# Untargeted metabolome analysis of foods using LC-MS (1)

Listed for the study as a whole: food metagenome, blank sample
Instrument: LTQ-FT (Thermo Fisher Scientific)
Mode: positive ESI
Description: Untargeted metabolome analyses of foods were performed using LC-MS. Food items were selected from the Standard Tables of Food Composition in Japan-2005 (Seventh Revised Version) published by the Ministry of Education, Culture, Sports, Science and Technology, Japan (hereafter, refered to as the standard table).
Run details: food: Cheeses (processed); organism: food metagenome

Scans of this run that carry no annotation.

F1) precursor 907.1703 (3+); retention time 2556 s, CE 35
1158.513/100  1129.920/56  1252.547/41  1097.277/34  1096.676/30  815.414/29  1222.526/27  809.531/25  975.122/21  1992.898/20  975.823/16  1213.780/14  1024.878/13  1953.385/11  528.334/9  1955.434/9  1214.401/9  1915.115/9  1896.284/8  1970.582/7  1201.689/6  1243.560/6  753.692/6  1994.870/5  1952.570/4  1130.873/4  1253.414/4  1972.928/4

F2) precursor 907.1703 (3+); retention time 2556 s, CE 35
1158.546/100  1130.021/67  1096.974/58  1252.524/48  815.496/40  809.537/39  975.415/32  1938.066/31  1223.079/22  1159.420/20  1253.308/17  1214.106/16  1130.838/14  528.306/12  1097.794/12  1222.149/11  1961.079/11  1987.607/11  869.765/10  1106.329/8  1025.205/8  1201.803/8  1921.856/7  1984.455/7  1024.537/6  861.598/6  816.327/6  1959.573/6

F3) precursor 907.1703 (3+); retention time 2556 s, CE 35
1158.329/100  1129.854/57  1096.651/51  1252.242/37  815.292/32  809.395/26  1213.860/21  1097.273/20  975.041/18  1222.175/17  1201.847/16  1252.922/13  1944.888/12  528.341/11  1105.537/10  1222.817/9  1940.587/8  1024.575/7  861.608/6  975.781/6  1996.462/6  753.558/5  1982.708/4  1025.203/4  949.872/4  873.023/4  462.278/4  1081.335/4

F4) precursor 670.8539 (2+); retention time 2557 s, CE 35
878.513/100  521.327/28  634.402/27  1041.553/23  707.350/21  463.165/12  300.090/11  879.567/10  570.813/9  435.300/7  439.871/6  418.282/4  1042.518/4  604.893/4  1140.598/3  781.526/3  255.119/3  689.400/3  521.986/3  861.545/3  445.243/2  635.483/2  560.480/2  200.894/2  708.433/1  1141.648/1  537.315/1  364.009/1

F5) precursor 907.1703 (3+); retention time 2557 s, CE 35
1158.502/100  1097.005/60  1130.314/51  1159.473/51  815.470/50  1252.585/44  809.532/40  1988.268/35  1222.542/31  1129.661/27  1253.381/24  1213.980/24  1097.859/22  1957.101/21  1130.927/20  975.764/19  1223.426/15  975.089/15  528.362/13  1025.216/12  1995.767/11  1968.859/10  1214.812/10  976.471/8  754.087/8  1106.311/7  1202.015/7  816.276/7

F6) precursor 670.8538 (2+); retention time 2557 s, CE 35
878.525/100  634.438/34  707.430/24  521.322/24  1041.583/24  463.141/18  879.561/14  570.853/11  300.174/10  435.278/6  781.549/5  1042.573/5  418.069/5  439.852/4  635.494/4  255.109/4  604.895/3  689.427/3  521.929/3  1140.504/3  861.508/3  708.462/3  201.073/2  445.266/2  1071.536/2  560.398/1  537.458/1  662.148/1

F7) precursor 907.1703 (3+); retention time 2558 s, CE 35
1158.587/100  1129.951/56  1097.389/52  1252.605/50  1984.997/46  815.573/44  1947.396/36  809.574/36  1159.405/35  975.411/31  1222.490/24  1975.748/23  1096.575/21  1253.485/21  1130.927/20  1213.932/15  1223.396/13  1993.517/12  1202.027/11  528.383/10  1214.831/9  976.286/8  1986.978/8  1202.968/6  1889.746/6  1025.257/6  1973.901/6  1106.319/5

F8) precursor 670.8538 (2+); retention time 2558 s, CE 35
878.511/100  879.532/40  634.448/30  521.518/28  1041.600/25  707.449/20  463.179/20  571.035/15  300.050/12  635.461/10  435.193/8  1042.618/8  418.143/6  708.382/6  255.125/5  605.161/4  464.194/4  439.867/4  781.527/3  201.071/3  445.204/2  861.485/2  560.262/2  643.309/2  319.223/2  301.170/2  1141.626/2  690.346/2

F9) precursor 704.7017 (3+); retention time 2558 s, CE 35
676.980/100  933.785/66  692.963/59  686.960/51  889.339/30  897.983/28  898.689/28  925.119/24  1993.767/23  924.480/19  871.229/19  616.890/18  622.939/18  906.822/14  1947.097/12  856.270/10  1895.267/10  1917.109/9  891.864/9  1965.822/9  915.815/9  817.121/8  852.795/7  318.082/6  605.010/6  247.070/5  1905.004/4  594.907/4

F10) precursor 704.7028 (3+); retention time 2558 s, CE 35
676.931/100  1994.669/69  933.688/68  692.901/59  686.861/52  898.196/52  924.743/45  889.192/33  622.804/20  871.183/17  1943.752/13  852.712/12  616.948/10  1995.902/9  906.541/8  915.565/8  318.190/7  891.774/7  247.096/7  520.338/7  599.055/6  1992.462/6  907.158/5  817.035/5  1854.443/4  856.488/4  604.844/3  879.953/3

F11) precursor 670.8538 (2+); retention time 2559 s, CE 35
878.500/100  634.423/35  521.382/27  1041.544/23  707.338/23  463.203/18  879.590/16  570.807/13  300.074/10  435.355/7  1042.613/5  439.819/5  255.163/5  1140.567/3  781.563/3  689.435/3  635.562/3  604.926/3  861.562/2  708.491/2  445.148/2  200.942/2  417.685/2  346.201/2  418.375/2  560.501/2  1071.403/2  1141.755/1

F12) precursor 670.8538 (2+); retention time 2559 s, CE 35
878.497/100  521.497/40  879.520/39  634.398/37  707.386/25  1041.535/22  463.160/22  571.037/15  300.130/13  1042.613/12  708.384/9  635.340/8  435.234/7  255.141/5  418.242/5  439.776/4  464.226/4  781.452/3  689.335/3  445.112/3  1140.656/2  200.944/2  436.288/2  861.506/2  604.878/2  862.487/2  643.405/2  560.484/2

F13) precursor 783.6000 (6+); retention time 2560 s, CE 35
984.326/100  946.660/97  851.922/85  583.079/80  817.326/76  647.333/75  620.694/69  965.364/57  852.893/57  902.476/41  650.743/38  1060.350/32  916.230/31  847.416/30  1135.482/29  1942.152/29  865.450/27  867.030/26  998.213/25  1945.490/24  549.726/22  701.594/22  1017.334/20  867.785/19  1021.856/19  687.542/18  506.741/17  874.238/16

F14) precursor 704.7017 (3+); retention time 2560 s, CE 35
677.007/100  933.780/91  692.993/68  924.795/50  686.976/44  898.044/42  889.278/32  1933.886/30  898.723/30  1981.579/29  622.996/26  871.251/18  906.826/17  616.904/15  1917.992/11  915.762/10  1990.845/10  520.312/9  599.362/8  1954.149/8  1956.470/8  247.023/8  852.854/7  318.126/6  817.120/6  891.612/6  611.001/5  892.238/5

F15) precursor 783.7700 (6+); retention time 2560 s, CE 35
984.372/100  583.038/88  1995.573/72  851.857/69  647.219/66  620.747/66  817.205/61  1993.019/58  946.350/52  947.028/46  965.385/46  1950.489/44  916.289/42  852.529/37  1060.401/36  902.455/35  550.082/28  998.463/27  847.585/27  1016.975/27  1135.428/25  650.803/25  748.987/23  1939.233/22  1022.183/22  1958.915/20  1978.765/20  865.571/19

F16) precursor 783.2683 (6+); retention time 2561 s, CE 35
851.866/100  984.543/93  647.150/88  582.981/67  620.763/65  946.941/58  817.360/55  1962.248/46  965.289/41  916.453/37  946.324/32  852.776/32  998.274/30  650.833/29  1135.593/28  1917.010/27  550.098/27  1986.052/26  847.382/26  1060.371/26  902.373/25  1017.262/25  983.929/22  867.104/16  506.968/16  573.643/16  865.583/15  978.629/15

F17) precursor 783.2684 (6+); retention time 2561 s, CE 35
851.929/100  583.065/93  946.497/93  817.252/86  620.917/67  984.090/64  647.018/48  965.590/42  916.353/41  984.922/41  647.701/40  650.812/39  947.133/38  902.383/30  852.678/30  1948.784/29  867.315/29  1060.448/28  847.756/28  998.430/26  1016.964/24  1017.787/24  766.816/23  549.838/21  1964.504/20  824.338/19  1135.870/18  658.848/17

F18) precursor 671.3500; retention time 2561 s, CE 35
634.460/100  521.560/96  463.138/44  570.951/42  300.092/30  435.226/28  635.550/23  439.954/16  418.279/15  464.222/12  255.172/12  661.995/8  201.106/7  643.527/6  604.855/5  613.521/5  319.022/5  262.964/5  522.587/4  560.498/4  537.259/4  301.136/3  445.060/3  417.374/3  583.392/3  346.170/3  436.284/3  561.964/3

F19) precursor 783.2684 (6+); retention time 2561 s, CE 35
984.294/100  851.989/93  583.066/76  647.196/70  620.669/67  946.878/61  916.292/52  946.237/41  902.322/36  965.274/35  816.930/35  549.911/32  847.516/31  817.729/29  1060.323/27  658.621/21  701.657/21  1135.323/21  650.565/19  1017.081/18  998.444/18  748.911/18  507.021/18  1017.761/16  908.369/16  687.424/15  824.323/14  978.478/14

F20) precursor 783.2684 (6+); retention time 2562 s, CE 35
852.133/100  817.221/67  984.734/67  583.065/65  647.147/61  946.593/57  620.796/56  965.491/50  916.358/33  847.669/27  749.093/24  1017.317/24  1022.093/20  984.018/20  902.185/20  947.385/18  650.648/17  648.078/17  908.735/17  867.368/16  1060.548/16  550.144/15  998.148/15  853.069/15  865.605/14  658.630/14  1135.317/13  873.848/13

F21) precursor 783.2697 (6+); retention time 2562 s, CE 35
852.010/100  583.056/85  984.241/70  647.430/69  817.206/60  946.542/59  620.787/58  916.300/44  965.598/43  650.768/33  1994.394/31  947.190/31  1017.259/28  1998.596/26  902.383/26  847.446/21  1135.494/21  1986.218/19  1060.555/19  867.399/18  549.883/18  1966.201/18  985.125/17  658.820/17  903.125/17  824.355/17  749.200/17  998.182/16

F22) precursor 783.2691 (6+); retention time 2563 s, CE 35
946.628/100  852.102/91  984.495/84  583.045/83  647.226/74  620.742/57  817.197/56  916.236/45  965.318/45  550.083/37  902.344/30  650.709/27  983.872/24  1993.714/24  1060.140/23  1135.309/22  748.852/21  847.699/21  1985.913/21  658.821/21  1017.527/20  873.859/19  766.768/19  1021.850/18  818.142/18  851.481/17  853.142/16  978.363/16

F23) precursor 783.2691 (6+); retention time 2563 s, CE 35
946.666/100  851.889/90  984.328/88  620.775/79  647.163/77  582.951/59  965.368/49  916.244/45  816.965/42  549.954/36  1017.227/36  817.579/35  847.515/35  1998.650/28  852.816/27  998.309/27  1060.329/25  902.645/22  1021.841/21  867.111/21  766.720/20  1135.460/19  873.858/18  1974.269/17  908.578/17  1999.972/17  902.024/17  687.262/16

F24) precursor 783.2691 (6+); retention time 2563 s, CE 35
852.285/100  647.222/70  946.905/68  984.353/62  583.059/59  620.784/50  817.229/48  965.413/35  1970.872/34  916.321/33  902.382/31  1947.222/29  1060.359/28  650.745/24  749.332/21  847.580/18  865.592/18  867.480/18  1017.509/17  549.960/17  507.048/16  908.786/16  1986.997/16  985.212/15  818.095/14  701.813/14  998.349/12  946.293/12

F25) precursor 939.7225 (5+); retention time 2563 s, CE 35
1022.164/100  1103.668/59  1135.432/35  998.185/33  1178.976/29  1136.179/25  647.191/25  965.473/16  917.603/13  916.646/13  1192.271/13  695.173/11  1996.296/11  999.096/10  992.784/10  1094.389/10  1056.943/9  1955.122/9  1211.971/9  1110.068/8  817.219/8  1997.762/8  1229.558/8  1097.550/8  960.587/8  857.669/7  959.552/7  1235.246/7

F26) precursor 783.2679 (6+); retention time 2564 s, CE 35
851.933/100  647.215/73  946.569/72  984.429/66  1984.430/58  583.047/56  620.662/54  965.373/39  549.973/35  916.312/30  817.069/26  817.850/25  1939.470/24  1017.228/21  650.552/20  1985.814/19  902.308/18  824.297/18  1968.262/18  1959.900/17  1135.414/17  701.634/16  867.192/14  998.168/14  658.671/14  749.148/13  852.878/13  1021.838/13

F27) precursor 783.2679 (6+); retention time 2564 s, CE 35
852.091/100  583.019/80  946.769/78  647.209/74  817.184/63  620.776/56  916.495/54  984.168/53  984.789/37  1997.139/31  965.474/29  550.007/28  1921.808/26  902.758/25  506.983/25  847.630/24  650.796/24  1017.205/23  1986.721/22  1060.197/20  1135.388/18  748.813/17  998.438/17  902.018/17  865.317/17  431.899/15  908.559/15  701.949/15

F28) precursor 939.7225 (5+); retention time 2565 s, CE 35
1103.524/100  1021.974/99  1135.453/67  998.630/45  1022.705/41  647.263/40  1986.148/38  1980.917/31  997.964/30  1136.277/28  916.692/22  1179.198/21  1015.937/21  914.287/19  695.303/18  1063.611/16  1532.485/16  917.628/15  857.654/14  1212.050/14  1056.714/13  965.267/13  1081.220/13  992.557/13  965.899/12  1051.698/12  1104.603/12  1191.774/12

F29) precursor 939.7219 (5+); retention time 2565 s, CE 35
1991.689/100  1022.470/65  1021.829/65  1135.771/59  1103.308/56  998.361/52  647.171/46  1178.892/33  1103.950/31  695.294/24  1971.394/22  965.626/22  1880.980/21  1192.210/21  916.550/20  1928.839/20  1135.118/19  1997.332/18  1081.393/17  1999.885/17  1076.877/15  992.576/15  1016.471/14  1109.795/13  999.102/13  1970.089/13  1097.563/13  866.885/13

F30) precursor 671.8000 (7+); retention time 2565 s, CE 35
817.253/100  878.509/94  879.482/47  1999.265/40  613.470/38  946.507/35  599.382/28  634.418/27  1914.286/26  549.896/25  707.339/24  521.223/23  748.896/22  1041.568/20  766.780/19  650.714/18  582.847/17  902.250/17  916.275/17  687.603/16  1988.667/16  570.815/16  1994.184/15  463.219/15  1959.082/15  522.057/14  965.259/14  1042.625/13

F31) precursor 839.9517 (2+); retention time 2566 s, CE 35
1435.830/100  1436.794/64  652.405/57  734.149/50  1059.586/27  653.006/24  1060.620/23  1303.746/16  1304.671/12  767.160/12  530.544/9  1223.627/7  244.120/6  620.401/5  644.045/5  1061.685/5  718.669/4  1418.783/4  1224.629/3  822.842/3  725.383/3  695.537/3  1206.349/2  621.413/2  1322.713/2  592.346/2  984.407/2  717.401/2

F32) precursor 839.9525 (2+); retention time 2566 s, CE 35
1435.724/100  652.482/47  733.958/41  1059.559/28  1303.687/18  1436.814/11  1060.608/10  1223.698/6  766.994/5  244.067/5  620.387/5  718.448/4  643.803/3  530.435/3  1418.632/3  592.420/3  1206.685/2  1304.775/2  717.425/2  725.137/2  695.572/2  1417.726/2  669.043/2  984.615/2  1061.560/1  1010.288/1  734.945/1  376.248/1

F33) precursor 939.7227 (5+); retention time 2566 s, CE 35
1022.156/100  1995.939/79  998.484/51  1103.347/48  1135.882/42  647.178/23  1016.185/21  1179.000/19  1097.479/17  916.441/15  1104.331/14  1135.087/13  965.281/13  960.720/12  1886.359/12  1056.621/11  1983.114/11  650.812/10  1054.282/9  917.438/9  1211.915/9  993.005/9  1063.596/8  1173.072/7  1532.321/7  1094.281/7  1192.136/7  857.514/7

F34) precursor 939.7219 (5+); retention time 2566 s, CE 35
1135.832/100  1022.564/97  1021.886/97  1103.404/92  998.138/57  998.889/52  1135.151/44  1016.318/35  646.998/33  916.730/32  647.623/30  1056.723/29  1081.443/29  1178.759/28  1104.255/26  695.263/26  992.650/25  965.616/23  917.707/21  1045.868/21  913.960/21  1094.097/20  1017.078/20  817.217/20  1532.457/18  857.670/18  1077.080/16  1228.984/16

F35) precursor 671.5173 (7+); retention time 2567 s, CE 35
817.209/100  878.552/47  613.654/35  1991.878/33  748.988/27  984.299/25  879.519/25  946.582/24  549.930/24  599.324/23  916.268/22  852.777/21  545.225/20  650.750/18  582.944/17  521.150/16  634.488/15  724.243/15  766.698/14  1041.564/12  789.876/12  865.531/12  901.995/11  965.649/10  695.045/10  867.175/10  818.124/10  717.303/9

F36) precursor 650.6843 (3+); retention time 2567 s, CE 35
852.864/100  816.985/28  817.615/27  568.925/19  247.030/4  1949.039/3  318.195/3  545.238/3  1952.511/3  768.684/2  1922.718/2  219.142/2  901.974/2  1929.906/1  1943.508/1  1912.752/1

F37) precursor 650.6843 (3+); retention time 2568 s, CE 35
852.706/100  817.205/59  568.882/19  246.994/5  318.139/3  219.095/3  853.729/2  545.288/1  768.764/1  902.157/1

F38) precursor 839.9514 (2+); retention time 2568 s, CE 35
1435.778/100  652.476/52  733.997/45  1059.561/27  1303.668/15  1436.948/14  1060.613/11  620.419/7  244.176/6  1223.619/5  767.048/5  643.576/4  530.339/4  718.566/4  1417.874/3  984.620/3  695.350/3  822.381/3  816.550/2  1322.727/2  592.342/2  758.299/2  717.578/2  725.254/2  331.215/1  1206.788/1  753.054/1  478.184/1

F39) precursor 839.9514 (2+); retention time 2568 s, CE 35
1435.794/100  652.600/86  734.153/60  1436.870/60  1059.554/33  1060.666/22  1303.785/20  620.349/12  1304.761/12  767.248/10  244.154/9  1223.734/4  1224.775/4  530.522/4  725.150/4  695.496/4  984.430/4  592.315/4  1061.569/3  1417.942/3  718.540/3  653.455/3  831.305/3  1437.686/3  643.785/3  816.356/3  1418.650/3  1043.705/2

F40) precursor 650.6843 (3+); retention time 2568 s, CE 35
852.816/100  817.289/64  569.164/23  853.676/19  818.106/14  247.014/5  318.114/4  545.298/4  1950.887/3  219.020/3  1947.257/2  1904.867/2  902.209/1  695.367/1  843.988/1  1919.264/1

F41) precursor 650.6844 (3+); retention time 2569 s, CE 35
817.266/100  852.547/89  853.190/80  569.060/34  818.104/10  247.009/7  545.182/6  318.085/5  219.059/4  902.046/2  1913.856/2  1942.497/2  694.973/2  819.097/2  854.384/1  513.036/1  1927.677/1  248.103/1

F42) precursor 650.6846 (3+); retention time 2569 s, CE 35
852.728/100  817.157/71  568.837/22  247.021/6  1890.019/5  318.163/4  902.289/3  545.182/3  853.841/2  219.188/2  1784.771/2  1910.528/2  843.989/1  818.171/1  1876.592/1

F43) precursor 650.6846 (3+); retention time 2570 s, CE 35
853.212/100  817.247/89  852.560/62  568.991/31  818.054/14  246.998/8  318.099/5  1930.112/5  545.370/4  219.157/3  902.241/2  1944.015/2  768.855/1  247.993/1  787.241/1

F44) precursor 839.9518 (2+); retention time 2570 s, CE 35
1435.744/100  652.428/55  733.980/33  1059.604/24  1436.790/16  1303.683/16  1060.739/10  767.013/7  530.412/6  620.276/5  1223.635/5  244.148/5  984.527/3  822.326/3  758.214/3  1304.668/3  718.489/2  1466.921/2  643.635/2  592.335/2  695.421/2  725.390/2  1417.829/2  1206.699/2  905.625/1  1418.853/1  478.264/1  331.133/1

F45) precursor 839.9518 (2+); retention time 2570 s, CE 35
1435.754/100  652.623/94  734.181/62  1436.795/59  1059.542/30  1060.634/22  1303.633/18  1061.768/8  1304.663/8  620.384/7  1224.783/7  1223.673/7  766.834/6  244.221/5  767.543/5  695.520/5  530.576/4  984.498/4  1417.935/4  813.755/4  643.642/3  758.137/3  1206.702/3  653.813/3  1437.877/3  905.644/3  592.192/3  822.459/3

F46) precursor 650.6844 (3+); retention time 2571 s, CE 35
817.314/100  852.557/92  853.162/67  568.933/29  246.989/8  318.110/5  545.230/4  219.085/3  1921.466/2  902.340/2  695.114/2  854.341/1  1892.493/1

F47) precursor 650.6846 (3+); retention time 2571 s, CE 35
852.746/100  817.200/67  568.860/18  247.023/5  318.223/3  545.219/3  1946.104/2  219.102/2  902.285/1  605.185/1

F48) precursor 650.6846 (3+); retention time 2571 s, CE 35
817.307/100  853.217/99  852.534/76  568.999/31  818.174/17  247.040/8  318.114/5  545.346/5  219.074/4  1948.464/3  605.489/2  902.035/2  902.826/1  844.778/1  695.325/1  768.480/1  843.931/1

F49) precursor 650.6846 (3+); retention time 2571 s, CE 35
852.909/100  817.359/65  853.689/37  569.143/27  818.169/21  247.038/7  1869.441/6  318.134/5  545.464/3  219.030/3  902.418/2  319.201/2  605.564/1  768.890/1  248.142/1  852.221/1  695.120/1

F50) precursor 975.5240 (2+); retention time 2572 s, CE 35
817.300/100  852.778/61  695.229/28  788.586/25  910.185/22  1938.329/19  808.404/18  1388.787/18  787.293/15  1389.857/14  751.744/11  1476.643/9  845.730/9  1258.829/8  1632.859/7  1063.631/7  818.180/7  809.092/7  916.480/7  687.096/5  1034.458/5  901.898/5  629.755/5  887.577/5  1257.872/4  919.035/4  1633.853/4  1501.815/4

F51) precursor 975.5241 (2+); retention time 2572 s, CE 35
817.260/100  852.548/34  853.231/30  910.316/24  1388.756/20  695.231/17  788.740/15  751.805/15  808.346/12  1389.772/12  843.887/9  1063.590/8  901.963/7  786.886/7  1634.044/6  1162.791/6  1632.839/6  818.231/5  686.685/5  916.647/5  1862.318/5  787.650/5  769.034/5  1258.730/5  846.142/4  1257.624/4  809.008/4  1064.683/4
